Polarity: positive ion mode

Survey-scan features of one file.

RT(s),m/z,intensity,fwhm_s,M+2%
1047,471.344,1.5e1,5,-
1047,572.515,7.0e1,3,-
1047,770.836,6.2e1,6,-
1047,558.498,5.3e1,12,-
1047,716.696,5.2e1,4,-
1047,541.542,4.9e1,13,-
1047,533.481,4.6e1,12,-
1047,338.332,2.9e1,4,-
1047,773.806,2.1e1,8,-
1048,685.441,7.2e1,3,-
1048,551.525,6.8e1,8,-
1048,496.485,6.0e1,14,-
1048,559.496,3.9e1,6,-
1048,598.630,3.9e1,5,-
1048,733.725,2.8e1,6,-
1048,715.694,2.6e1,3,-
1048,440.418,1.2e1,3,-
1048,601.536,7.4e1,19,-
1048,651.650,6.9e1,12,-
1048,673.631,6.5e1,14,-
1048,514.522,3.7e1,5,-
1048,731.697,3.6e1,3,-
1048,517.448,2.9e1,4,-
1048,505.438,2.2e1,5,-
1048,741.689,2.2e1,4,-
1048,186.151,2.1e1,7,-
1048,217.107,2.0e1,8,-
1048,357.255,1.8e1,2,-
1048,880.774,1.7e1,4,-
1049,561.513,5.5e1,6,-
1049,401.940,3.9e1,5,-
1049,521.469,3.8e1,4,-
1049,492.453,3.8e1,6,-
1049,485.493,2.0e1,4,-
1049,563.529,7.4e1,28,-
1049,684.621,6.1e1,8,-
1049,701.654,4.4e1,6,-
1049,146.980,3.5e1,2,-
1049,504.444,2.8e1,7,-
1049,754.711,2.1e1,4,-
1049,304.977,1.9e1,7,-
1049,449.373,1.4e1,6,-
1049,741.709,1.4e1,4,-
1050,600.544,7.4e1,7,-
1050,566.887,6.9e1,4,-
1050,508.478,6.6e1,27,-
1050,537.511,6.2e1,20,-
1050,634.863,6.0e1,4,-
1050,569.570,5.3e1,3,-
1050,584.596,5.3e1,3,-
1050,599.525,5.2e1,12,-
1050,570.471,3.3e1,8,-
1050,611.513,3.3e1,3,-
1050,505.448,2.3e1,5,-
1050,472.488,2.3e1,4,-
1050,502.442,1.9e1,4,-
1050,465.411,1.8e1,6,-
1050,603.552,7.5e1,12,-
1050,690.689,7.5e1,7,-
1050,560.510,7.1e1,21,-
1050,633.611,6.9e1,4,-
1050,512.507,6.7e1,8,-
1050,563.520,6.4e1,10,-
1050,520.482,6.2e1,11,-
1050,539.520,5.9e1,8,-
1050,547.488,5.6e1,6,-
1050,586.535,5.3e1,6,-
1050,711.672,3.1e1,4,-
1050,483.470,2.5e1,6,-
1050,313.236,2.3e1,6,-
1050,486.500,2.0e1,3,-
1050,463.402,1.9e1,5,-
1051,555.559,5.1e1,5,-
1051,712.667,4.8e1,8,-
1051,487.364,4.5e1,7,-
1051,730.695,4.3e1,10,-
1051,518.469,4.3e1,7,-
1051,479.429,2.5e1,6,-
1051,773.761,2.1e1,4,-
1051,702.680,6.6e1,8,-
1051,413.272,5.9e1,8,-
1051,506.470,4.9e1,6,-
1051,528.532,3.5e1,3,-
1051,605.896,3.4e1,6,-
1051,724.663,3.2e1,4,-
1051,768.724,2.5e1,4,-
1051,478.428,2.5e1,5,-
1052,718.697,6.7e1,7,-
1052,641.566,5.9e1,3,-
1052,559.489,5.0e1,7,-
1052,456.451,2.4e1,7,-
1052,747.736,2.3e1,6,-
1052,429.314,1.9e1,6,-
1052,449.364,1.3e1,3,-
1052,615.552,5.8e1,6,-
1052,498.506,5.3e1,4,-
1052,469.923,5.0e1,10,-
1052,689.674,4.4e1,7,-
1052,492.445,3.5e1,17,-
1052,519.472,2.9e1,5,-
